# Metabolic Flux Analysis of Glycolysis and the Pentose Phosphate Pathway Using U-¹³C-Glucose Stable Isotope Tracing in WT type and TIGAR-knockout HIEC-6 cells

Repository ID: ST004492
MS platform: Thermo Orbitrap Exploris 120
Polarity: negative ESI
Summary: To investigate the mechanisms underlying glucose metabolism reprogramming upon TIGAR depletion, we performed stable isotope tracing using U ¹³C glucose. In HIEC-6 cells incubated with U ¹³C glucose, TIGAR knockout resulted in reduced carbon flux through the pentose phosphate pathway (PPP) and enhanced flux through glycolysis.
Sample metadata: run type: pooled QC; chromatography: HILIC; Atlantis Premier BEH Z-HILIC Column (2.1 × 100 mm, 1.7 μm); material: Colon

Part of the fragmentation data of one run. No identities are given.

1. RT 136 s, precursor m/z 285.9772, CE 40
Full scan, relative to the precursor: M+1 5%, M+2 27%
```text
61.988 = 100.0
67.950 = 2.5
106.919 = 10.2
110.905 = 77.4
135.131 = 3.1
178.992 = 4.2
201.071 = 28.2
202.079 = 80.9
203.087 = 89.2
240.994 = 2.4
285.977 = 13.6
```

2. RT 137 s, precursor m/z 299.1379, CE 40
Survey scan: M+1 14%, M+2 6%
```text
130.087 = 100.0
201.072 = 22.4
202.079 = 59.0
203.087 = 59.8
299.139 = 3.3
```

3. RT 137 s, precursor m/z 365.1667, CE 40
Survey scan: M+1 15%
```text
130.087 = 87.0
187.222 = 3.4
201.072 = 30.9
202.079 = 99.9
202.977 = 4.2
203.087 = 100.0
212.090 = 10.2
225.268 = 3.2
283.163 = 22.2
```

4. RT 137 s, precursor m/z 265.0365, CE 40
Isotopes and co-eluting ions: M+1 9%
```text
96.960 = 59.0
153.872 = 2.9
201.071 = 31.6
202.079 = 100.0
203.087 = 94.6
```

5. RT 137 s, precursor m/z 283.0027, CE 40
```text
130.087 = 100.0
201.072 = 2.3
202.079 = 7.8
203.087 = 7.5
```

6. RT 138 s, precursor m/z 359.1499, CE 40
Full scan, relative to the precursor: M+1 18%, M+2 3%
```text
81.889 = 2.6
130.087 = 51.4
201.072 = 33.9
202.057 = 2.4
202.079 = 82.7
203.087 = 100.0
359.151 = 50.6
```

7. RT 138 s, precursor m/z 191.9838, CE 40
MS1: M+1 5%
```text
59.014 = 100.0
69.064 = 6.7
88.981 = 8.6
132.971 = 16.8
176.962 = 10.6
```

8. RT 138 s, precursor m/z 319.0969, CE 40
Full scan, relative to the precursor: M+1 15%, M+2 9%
```text
91.869 = 3.1
116.928 = 3.9
130.087 = 5.8
201.072 = 34.3
202.079 = 100.0
202.976 = 3.1
203.087 = 97.4
219.081 = 3.0
275.107 = 3.4
```

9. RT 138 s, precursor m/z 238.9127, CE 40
```text
59.014 = 27.7
61.989 = 8.1
74.991 = 6.5
91.022 = 10.8
116.929 = 69.9
117.929 = 3.2
142.925 = 13.1
149.010 = 3.9
176.896 = 10.3
194.906 = 47.7
195.139 = 4.5
201.071 = 30.7
202.079 = 73.4
202.977 = 3.2
203.087 = 73.1
220.902 = 6.7
223.029 = 100.0
238.912 = 11.6
```

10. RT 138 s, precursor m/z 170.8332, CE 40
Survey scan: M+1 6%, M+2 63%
```text
59.889 = 3.6
66.010 = 9.3
97.967 = 4.4
98.890 = 4.1
145.027 = 8.7
170.833 = 100.0
```

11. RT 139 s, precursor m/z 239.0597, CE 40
```text
59.014 = 26.3
61.989 = 9.3
74.991 = 6.4
91.023 = 7.3
93.001 = 3.8
116.929 = 54.9
117.929 = 3.0
142.925 = 13.1
149.010 = 3.7
176.896 = 8.5
194.906 = 48.9
201.071 = 25.9
202.079 = 79.7
203.087 = 85.2
220.903 = 4.8
223.000 = 3.0
223.029 = 100.0
223.057 = 3.2
```

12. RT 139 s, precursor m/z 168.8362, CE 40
```text
139.244 = 5.8
168.836 = 100.0
```

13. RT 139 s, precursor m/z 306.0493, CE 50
```text
59.014 = 5.2
100.934 = 2.6
116.949 = 8.5
142.952 = 3.0
144.956 = 2.9
148.939 = 5.1
163.916 = 3.8
201.071 = 30.7
202.040 = 4.1
202.079 = 100.0
203.087 = 98.1
246.028 = 4.4
```

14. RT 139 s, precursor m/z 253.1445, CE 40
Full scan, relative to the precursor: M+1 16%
```text
191.883 = 3.8
201.072 = 33.4
202.079 = 100.0
203.050 = 5.5
203.087 = 95.8
209.155 = 22.8
219.081 = 2.9
```

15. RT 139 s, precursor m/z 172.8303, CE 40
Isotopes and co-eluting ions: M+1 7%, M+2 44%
```text
76.971 = 8.1
154.947 = 89.7
172.831 = 100.0
```

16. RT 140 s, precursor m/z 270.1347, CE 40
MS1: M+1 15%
```text
139.077 = 4.0
201.071 = 30.8
202.079 = 88.9
202.977 = 4.4
203.087 = 100.0
219.082 = 3.2
270.136 = 8.8
```

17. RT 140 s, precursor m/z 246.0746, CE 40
```text
61.988 = 2.9
72.009 = 8.2
116.949 = 8.5
147.046 = 12.8
164.072 = 41.7
201.032 = 2.8
201.072 = 34.5
202.079 = 100.0
203.087 = 99.1
219.081 = 2.8
235.193 = 3.3
```

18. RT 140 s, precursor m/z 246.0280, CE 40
```text
54.073 = 3.0
61.888 = 2.5
61.989 = 4.3
72.009 = 3.1
98.962 = 3.1
116.910 = 2.9
116.949 = 4.8
142.953 = 2.5
147.045 = 15.1
164.072 = 36.9
201.072 = 30.6
202.056 = 2.2
202.079 = 100.0
202.979 = 3.0
203.087 = 89.7
```

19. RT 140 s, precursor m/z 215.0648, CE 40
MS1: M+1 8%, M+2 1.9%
```text
61.988 = 100.0
78.919 = 9.0
80.917 = 3.3
86.025 = 4.1
171.078 = 4.1
201.072 = 28.5
202.058 = 2.0
202.079 = 89.2
202.976 = 2.8
203.052 = 3.7
203.087 = 93.3
```

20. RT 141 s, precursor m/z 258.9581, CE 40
```text
95.918 = 7.3
119.906 = 5.7
128.873 = 2.8
130.088 = 2.8
178.993 = 6.7
201.072 = 33.8
202.079 = 100.0
202.980 = 2.7
203.087 = 87.9
222.984 = 3.2
240.993 = 10.1
258.960 = 12.2
```

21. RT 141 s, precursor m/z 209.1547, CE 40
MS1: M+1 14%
```text
63.045 = 3.1
124.954 = 3.2
201.071 = 31.6
202.079 = 88.9
202.103 = 5.4
203.050 = 3.7
203.087 = 100.0
209.154 = 34.5
```

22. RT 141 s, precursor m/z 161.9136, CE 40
```text
66.010 = 5.7
115.921 = 92.8
116.929 = 4.2
117.929 = 100.0
118.927 = 7.9
119.036 = 2.8
120.032 = 2.9
143.925 = 20.0
161.914 = 18.9
```

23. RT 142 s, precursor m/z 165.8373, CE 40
```text
60.999 = 5.2
61.989 = 10.7
70.883 = 5.6
73.077 = 6.4
79.952 = 5.4
79.958 = 24.7
80.917 = 9.6
93.908 = 5.6
149.050 = 6.6
165.837 = 100.0
```

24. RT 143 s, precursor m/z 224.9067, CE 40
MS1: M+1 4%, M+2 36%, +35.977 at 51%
```text
125.875 = 100.0
181.161 = 2.2
201.072 = 19.4
202.079 = 62.7
203.052 = 2.2
203.087 = 59.5
```

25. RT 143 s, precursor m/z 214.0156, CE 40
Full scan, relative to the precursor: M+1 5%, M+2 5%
```text
59.014 = 7.9
61.988 = 4.0
78.959 = 3.6
114.984 = 3.6
132.013 = 69.8
201.071 = 34.2
202.079 = 100.0
203.087 = 81.8
```

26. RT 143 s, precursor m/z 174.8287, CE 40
```text
59.014 = 13.4
108.991 = 15.4
124.934 = 6.0
156.943 = 6.7
160.150 = 6.2
174.828 = 100.0
```

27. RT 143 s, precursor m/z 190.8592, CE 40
```text
59.014 = 10.0
61.989 = 9.8
78.026 = 3.8
87.983 = 5.1
131.973 = 13.6
144.867 = 100.0
175.964 = 4.6
190.859 = 7.0
```

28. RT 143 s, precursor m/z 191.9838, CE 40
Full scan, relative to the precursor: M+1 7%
```text
59.014 = 100.0
92.937 = 6.6
132.013 = 18.8
132.971 = 13.5
176.960 = 9.1
```

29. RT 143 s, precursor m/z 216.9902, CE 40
```text
59.014 = 100.0
61.988 = 66.7
116.928 = 5.5
117.958 = 7.6
132.013 = 3.1
132.982 = 2.1
174.993 = 30.7
199.851 = 8.3
201.071 = 9.1
202.079 = 25.7
203.087 = 28.0
```

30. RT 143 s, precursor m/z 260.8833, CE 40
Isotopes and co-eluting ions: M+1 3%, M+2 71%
```text
97.915 = 2.5
125.875 = 100.0
128.872 = 4.1
135.082 = 2.6
161.852 = 17.1
180.917 = 3.4
201.072 = 27.3
202.079 = 76.9
202.979 = 3.2
203.087 = 78.4
224.907 = 28.2
```

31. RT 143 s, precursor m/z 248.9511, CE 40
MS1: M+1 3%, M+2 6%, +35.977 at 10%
```text
51.982 = 3.0
61.989 = 5.6
85.020 = 3.0
105.929 = 34.6
149.919 = 55.5
159.992 = 2.7
199.982 = 2.8
201.071 = 29.8
202.058 = 2.3
202.079 = 89.3
203.087 = 100.0
205.161 = 3.6
```

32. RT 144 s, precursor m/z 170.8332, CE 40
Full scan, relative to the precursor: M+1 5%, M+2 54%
```text
57.408 = 2.4
86.025 = 5.3
170.833 = 100.0
```

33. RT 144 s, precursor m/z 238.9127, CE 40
```text
59.014 = 35.5
61.988 = 7.1
74.991 = 4.2
91.023 = 9.7
116.929 = 63.4
142.925 = 14.6
176.895 = 7.1
179.956 = 2.5
194.906 = 37.6
201.071 = 38.1
202.079 = 95.8
202.103 = 5.3
203.087 = 94.9
220.903 = 5.5
223.028 = 100.0
238.914 = 8.7
```

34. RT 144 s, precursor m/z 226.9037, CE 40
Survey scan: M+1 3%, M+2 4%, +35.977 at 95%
```text
127.872 = 100.0
201.072 = 25.2
202.079 = 69.6
202.978 = 3.1
203.087 = 71.4
```

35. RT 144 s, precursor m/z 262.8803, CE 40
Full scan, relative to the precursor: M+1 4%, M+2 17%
```text
125.875 = 51.3
127.872 = 48.7
130.869 = 4.8
163.848 = 18.1
201.072 = 36.1
202.079 = 86.5
203.087 = 100.0
224.908 = 11.4
226.905 = 16.5
```

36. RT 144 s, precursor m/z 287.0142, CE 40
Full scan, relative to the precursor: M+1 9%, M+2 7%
```text
61.988 = 3.3
65.998 = 2.4
66.002 = 2.7
72.973 = 2.9
88.950 = 4.2
124.877 = 2.8
127.872 = 6.3
132.013 = 100.0
153.995 = 8.9
187.983 = 25.6
201.072 = 34.4
202.079 = 93.8
202.979 = 3.0
203.087 = 98.8
287.015 = 17.5
```

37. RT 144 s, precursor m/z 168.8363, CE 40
```text
64.929 = 3.6
94.944 = 4.0
116.965 = 3.5
168.836 = 100.0
```

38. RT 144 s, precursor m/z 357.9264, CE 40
```text
125.875 = 100.0
127.872 = 8.7
132.013 = 2.2
180.917 = 2.9
201.071 = 21.8
202.079 = 58.7
203.087 = 61.4
224.907 = 32.4
```

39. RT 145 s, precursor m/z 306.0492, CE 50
```text
116.949 = 4.5
201.072 = 38.9
202.041 = 4.2
202.079 = 100.0
203.087 = 96.2
223.979 = 3.2
```

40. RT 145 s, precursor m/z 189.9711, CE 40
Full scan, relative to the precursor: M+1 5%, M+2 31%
```text
90.939 = 58.0
132.013 = 100.0
153.937 = 7.8
189.972 = 15.8
```

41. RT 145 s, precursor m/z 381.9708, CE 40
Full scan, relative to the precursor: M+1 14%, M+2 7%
```text
61.989 = 12.0
78.988 = 3.0
105.930 = 5.6
122.878 = 6.4
123.886 = 49.0
132.013 = 4.1
149.919 = 24.4
151.896 = 6.7
178.928 = 41.1
201.072 = 48.3
202.079 = 100.0
202.978 = 4.5
203.087 = 98.3
222.920 = 7.7
222.988 = 3.1
233.973 = 3.0
321.952 = 9.6
360.734 = 3.5
```

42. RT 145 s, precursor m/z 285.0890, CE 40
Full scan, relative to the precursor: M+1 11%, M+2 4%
```text
125.875 = 9.1
130.087 = 42.1
132.012 = 100.0
132.094 = 3.3
186.057 = 22.9
201.071 = 39.1
202.079 = 88.8
202.103 = 4.4
203.051 = 3.2
203.087 = 98.9
285.088 = 18.8
```

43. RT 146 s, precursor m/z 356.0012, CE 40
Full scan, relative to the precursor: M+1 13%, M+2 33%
```text
95.918 = 2.2
97.915 = 4.0
116.051 = 2.3
121.903 = 4.1
125.875 = 100.0
130.087 = 6.9
132.013 = 2.9
180.917 = 3.3
180.989 = 3.0
201.072 = 8.3
202.079 = 26.3
203.086 = 30.1
224.907 = 30.5
224.979 = 7.7
242.989 = 5.8
```

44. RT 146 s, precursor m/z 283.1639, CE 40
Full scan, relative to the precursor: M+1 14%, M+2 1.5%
```text
130.087 = 100.0
201.072 = 4.8
202.079 = 13.1
203.087 = 14.9
222.981 = 2.1
283.164 = 12.7
```

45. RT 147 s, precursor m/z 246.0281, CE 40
```text
59.085 = 4.2
89.987 = 4.0
98.963 = 8.7
116.949 = 16.1
164.072 = 6.9
201.071 = 33.7
202.040 = 6.8
202.079 = 100.0
203.087 = 90.5
206.056 = 3.3
217.119 = 3.2
```

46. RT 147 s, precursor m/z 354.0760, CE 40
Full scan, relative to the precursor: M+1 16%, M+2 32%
```text
93.903 = 10.1
95.918 = 60.4
119.906 = 55.5
121.909 = 5.0
125.893 = 8.1
130.087 = 19.8
137.893 = 11.1
174.960 = 4.9
176.976 = 21.9
178.992 = 35.9
201.071 = 26.9
202.056 = 4.9
202.079 = 75.2
203.087 = 86.5
222.981 = 100.0
223.009 = 3.8
240.992 = 70.4
354.075 = 16.4
```

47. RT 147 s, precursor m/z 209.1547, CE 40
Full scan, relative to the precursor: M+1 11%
```text
201.071 = 26.0
202.079 = 80.5
202.978 = 3.5
203.086 = 100.0
209.155 = 65.6
```

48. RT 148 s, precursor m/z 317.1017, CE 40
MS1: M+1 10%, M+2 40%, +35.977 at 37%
```text
90.934 = 7.1
102.934 = 10.8
116.929 = 84.5
130.088 = 12.9
130.939 = 4.5
164.072 = 5.7
170.023 = 4.2
176.896 = 6.1
188.024 = 10.2
194.906 = 20.5
201.071 = 36.8
202.079 = 86.4
202.978 = 4.2
203.086 = 100.0
206.032 = 6.0
229.160 = 18.6
273.114 = 5.9
298.878 = 5.4
```

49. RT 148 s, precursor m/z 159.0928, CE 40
```text
84.939 = 6.7
86.954 = 2.9
99.926 = 21.2
114.934 = 5.2
114.949 = 29.3
116.929 = 100.0
```

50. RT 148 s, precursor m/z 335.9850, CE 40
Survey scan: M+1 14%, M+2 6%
```text
99.926 = 4.1
100.934 = 24.5
116.929 = 13.5
146.922 = 5.3
169.956 = 4.0
170.218 = 2.9
201.072 = 29.3
202.079 = 100.0
203.087 = 100.0
299.965 = 8.5
335.986 = 13.2
```

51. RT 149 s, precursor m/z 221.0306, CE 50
```text
59.014 = 7.0
91.914 = 23.6
110.879 = 3.1
117.917 = 8.7
174.988 = 5.3
178.985 = 8.5
201.071 = 39.6
202.079 = 82.3
203.086 = 100.0
```

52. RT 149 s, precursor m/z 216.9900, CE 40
```text
59.014 = 89.6
61.988 = 100.0
116.928 = 3.6
117.958 = 12.6
132.012 = 4.2
132.982 = 2.1
174.992 = 24.5
199.851 = 8.1
201.072 = 11.2
202.079 = 33.7
203.086 = 39.8
```

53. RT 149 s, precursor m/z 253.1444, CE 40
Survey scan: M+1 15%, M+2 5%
```text
84.928 = 3.2
200.221 = 3.1
201.072 = 27.5
202.079 = 85.6
202.103 = 5.1
203.051 = 4.0
203.087 = 100.0
208.844 = 3.3
209.155 = 37.2
253.145 = 3.4
```

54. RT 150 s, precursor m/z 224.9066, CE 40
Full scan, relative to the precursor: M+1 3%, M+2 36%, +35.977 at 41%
```text
125.875 = 100.0
129.059 = 3.4
130.066 = 15.7
157.077 = 2.1
201.072 = 9.9
202.079 = 29.7
203.086 = 34.3
```

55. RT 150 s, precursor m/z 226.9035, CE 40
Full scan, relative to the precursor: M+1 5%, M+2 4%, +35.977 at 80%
```text
127.872 = 100.0
154.122 = 2.9
193.901 = 2.7
201.072 = 26.2
202.079 = 85.1
203.086 = 87.2
```

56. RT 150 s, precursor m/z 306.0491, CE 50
```text
69.041 = 2.9
116.949 = 6.7
201.071 = 33.7
202.040 = 6.6
202.079 = 89.0
203.086 = 100.0
```

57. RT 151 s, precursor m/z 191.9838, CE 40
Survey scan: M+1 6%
```text
59.014 = 100.0
132.970 = 14.8
167.066 = 5.6
176.960 = 6.1
```

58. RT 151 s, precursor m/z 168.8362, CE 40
```text
83.320 = 3.2
108.809 = 4.0
168.836 = 100.0
```

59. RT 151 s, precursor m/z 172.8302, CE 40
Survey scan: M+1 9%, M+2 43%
```text
76.971 = 3.5
79.958 = 3.9
154.948 = 52.9
172.831 = 100.0
```

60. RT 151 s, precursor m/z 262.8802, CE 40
```text
57.952 = 3.2
59.014 = 4.9
125.875 = 25.8
127.872 = 29.3
142.926 = 4.8
147.068 = 100.0
163.848 = 12.2
201.072 = 28.1
202.079 = 79.8
203.086 = 91.2
224.907 = 8.5
224.982 = 2.9
226.905 = 6.2
233.087 = 12.3
252.937 = 2.8
255.102 = 3.2
```
